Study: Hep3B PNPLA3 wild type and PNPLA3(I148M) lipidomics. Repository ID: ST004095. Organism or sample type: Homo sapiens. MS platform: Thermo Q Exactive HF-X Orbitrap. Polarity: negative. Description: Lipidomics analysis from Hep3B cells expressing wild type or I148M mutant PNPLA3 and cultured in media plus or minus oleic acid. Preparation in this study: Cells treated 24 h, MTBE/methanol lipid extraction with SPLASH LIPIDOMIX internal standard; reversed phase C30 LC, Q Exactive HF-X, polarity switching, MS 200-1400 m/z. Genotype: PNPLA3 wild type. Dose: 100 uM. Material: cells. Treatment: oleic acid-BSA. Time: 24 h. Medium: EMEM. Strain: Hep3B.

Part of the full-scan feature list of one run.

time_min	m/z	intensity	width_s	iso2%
21.65	606.9475	7.4e4	6	-
21.65	410.9513	5.7e4	8	-
21.65	300.9020	4.8e4	15	-
21.66	504.9364	3.7e5	7	-
21.66	813.5979	2.0e5	6	-
21.66	656.8853	1.8e5	7	-
21.66	735.5814	1.8e5	8	-
21.66	797.6024	8.8e4	7	-
21.66	248.8930	7.8e4	9	-
21.66	296.8924	7.0e4	7	-
21.66	604.8716	6.2e4	5	-
21.66	367.9606	5.9e4	8	-
21.66	392.9562	5.6e4	6	-
21.66	471.4041	5.1e4	29	-
21.66	572.9241	4.9e4	5	-
21.66	352.9880	4.6e4	6	-
21.68	442.8939	1.3e5	8	-
21.68	510.8813	8.9e4	6	-
21.68	578.8690	6.1e4	6	-
21.68	859.5870	5.8e4	4	-
21.68	285.2071	4.4e4	22	-
21.68	556.8806	4.3e4	7	-
21.69	396.9676	4.3e4	18	-
21.71	907.7977	1.3e5	3	-
21.71	933.8133	5.1e4	8	-
21.72	999.8600	6.3e4	4	-
21.75	404.9292	6.1e4	29	-
21.78	973.8448	6.0e4	5	-
21.81	677.6819	1.2e5	37	-
21.81	510.4974	9.7e4	11	-
21.81	559.4399	7.5e4	8	-
21.81	761.7751	7.1e4	8	-
21.81	594.5913	5.7e4	9	-
21.81	242.9945	5.4e4	7	-
21.81	673.4812	5.1e4	11	-
21.81	464.9550	4.7e4	21	-
21.83	339.1999	1.2e5	229	-
21.83	514.8932	9.2e4	18	-
21.83	733.7444	7.9e4	10	-
21.83	719.7287	7.8e4	9	-
21.83	248.8912	6.5e4	5	-
21.83	453.9260	4.8e4	41	-
21.83	369.3375	4.7e4	14	-
21.84	311.1687	2.7e5	231	-
21.84	241.9961	1.7e5	7	-
21.84	691.6973	1.1e5	13	-
21.84	663.6663	9.4e4	8	-
21.86	325.1842	2.0e5	231	-
21.86	485.0001	1.9e5	9	43
21.86	705.7135	1.1e5	8	19
21.86	607.6039	1.1e5	9	-
21.86	804.5763	8.5e4	9	-
21.86	308.9161	7.1e4	16	-
21.86	747.7599	6.0e4	10	-
21.86	748.7637	4.8e4	13	-
21.86	587.4717	4.4e4	9	-
21.87	392.9560	4.9e4	21	-
21.89	334.9973	2.2e5	35	-
21.89	402.9847	2.1e5	19	-
21.89	332.9219	1.3e5	32	-
21.89	1013.8763	1.3e5	6	30
21.89	468.8966	1.1e5	33	-
21.90	221.8786	7.7e4	17	-
21.92	247.8197	1.1e5	10	-
21.92	250.1086	1.1e5	10	-
21.93	228.9055	3.9e5	106	-
21.93	483.1636	8.1e4	83	-
21.93	359.0709	7.3e4	11	-
21.93	435.8940	6.5e4	26	-
21.93	407.1689	6.3e4	18	-
21.93	296.8921	5.5e4	18	-
21.93	357.0114	4.9e4	8	-
21.93	387.1024	4.4e4	5	-
21.94	286.0269	1.8e5	16	-
21.94	204.9700	1.5e5	9	-
21.94	348.9541	6.0e4	18	-
21.94	248.7128	5.1e4	8	-
21.96	238.9316	1.7e5	18	-
21.96	430.0692	8.8e4	11	-
21.96	214.3710	6.8e4	45	-
21.96	367.9607	5.7e4	12	-
21.96	265.9507	4.6e4	19	-
21.96	390.8811	4.3e4	11	-
21.98	333.9381	1.1e5	14	-
21.98	248.9359	7.5e4	11	-
21.98	231.9853	4.9e4	8	-
21.98	297.1622	4.4e4	77	-
21.99	504.9365	3.0e5	35	-
21.99	442.8941	1.4e5	20	-
21.99	582.8807	5.8e4	17	-
21.99	280.8986	4.9e4	7	-
22.00	482.1654	1.1e5	67	-
22.02	522.9147	8.7e4	10	-
22.02	364.8789	4.2e4	17	-
22.03	460.9435	4.3e4	21	-
22.05	214.3686	6.1e4	11	-
22.06	479.1613	3.4e5	126	-
22.15	843.5930	6.1e4	13	-
22.17	797.6029	3.6e5	12	13
22.17	793.6295	1.8e5	13	-
